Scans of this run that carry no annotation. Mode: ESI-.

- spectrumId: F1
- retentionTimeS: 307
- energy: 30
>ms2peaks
(59.0178,25)
(72.9464,8)
(78.9608,17)
(79.9579,8)
(96.9583,100)
(118.9217,14)
(174.9911,22)
(216.9852,14)
(336.9193,17)
(424.9297,42)

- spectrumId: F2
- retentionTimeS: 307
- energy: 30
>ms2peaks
(59.0145,13)
(78.9599,26)
(79.9465,7)
(96.9607,100)
(118.9215,7)
(146.0775,7)
(150.9350,7)
(160.8420,9)
(168.8392,9)
(424.9347,26)

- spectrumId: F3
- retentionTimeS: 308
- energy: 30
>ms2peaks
(59.0130,25)
(78.9593,20)
(96.9622,100)
(152.9040,6)
(156.9801,9)
(158.9904,6)
(160.8384,7)
(194.9188,7)
(216.9966,7)
(424.9324,9)

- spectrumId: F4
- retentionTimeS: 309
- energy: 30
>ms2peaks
(59.0149,26)
(78.9600,45)
(79.9576,13)
(96.9622,100)
(112.9879,8)
(118.9215,8)
(134.8653,9)
(162.8369,21)
(217.0008,18)
(424.9286,20)

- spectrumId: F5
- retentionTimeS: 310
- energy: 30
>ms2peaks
(59.0136,55)
(78.9579,75)
(96.9666,100)
(112.9833,9)
(118.9155,12)
(156.9726,12)
(173.0220,16)
(184.9803,16)
(217.0116,16)
(424.9221,12)

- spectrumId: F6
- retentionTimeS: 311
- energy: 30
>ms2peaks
(59.0148,34)
(78.9584,83)
(78.9843,11)
(87.0415,11)
(96.9646,100)
(145.0107,11)
(156.9742,15)
(173.0124,15)
(216.9869,26)
(424.9174,15)

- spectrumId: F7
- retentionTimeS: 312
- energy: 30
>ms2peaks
(59.0143,69)
(78.9583,100)
(96.9647,45)
(143.0437,19)
(145.0068,31)
(156.9760,19)
(172.8304,31)
(174.9813,31)
(202.9924,19)
(217.0018,31)

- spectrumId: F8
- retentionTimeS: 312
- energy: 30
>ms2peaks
(59.0136,79)
(78.9579,100)
(87.0460,11)
(96.9678,34)
(156.9833,37)
(174.9963,16)
(210.9064,16)
(216.9908,26)
(249.0581,16)
(554.0995,22)

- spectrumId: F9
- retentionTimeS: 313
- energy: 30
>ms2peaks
(59.0139,98)
(78.9538,100)
(96.9758,35)
(102.9496,28)
(141.0176,28)
(170.8347,28)
(172.8247,21)
(217.0106,70)
(304.0629,28)
(554.1209,49)

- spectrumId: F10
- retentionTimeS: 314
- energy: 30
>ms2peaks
(59.0126,100)
(78.9575,100)
(85.0189,23)
(96.9626,46)
(112.9864,31)
(127.0037,31)
(155.9632,23)
(156.9860,42)
(174.9952,31)
(216.9995,46)

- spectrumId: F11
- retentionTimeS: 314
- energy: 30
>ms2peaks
(59.0128,100)
(78.9574,62)
(87.0114,23)
(96.9622,31)
(104.9545,23)
(112.9871,38)
(124.0050,23)
(127.0038,23)
(174.9928,46)
(217.0059,66)

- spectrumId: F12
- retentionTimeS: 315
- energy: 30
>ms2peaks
(59.0139,100)
(78.9577,100)
(90.9963,27)
(94.9268,18)
(96.9649,55)
(171.0104,27)
(172.8413,36)
(173.0142,45)
(175.0024,36)
(179.0488,27)

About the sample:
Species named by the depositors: Drosophila melanogaster
Instrument: Waters Xevo QTofMS
Sample: organism: Drosophila melanogaster; genotype: lipt2+/; sex: male; age: 7 days; strain: w1118
Data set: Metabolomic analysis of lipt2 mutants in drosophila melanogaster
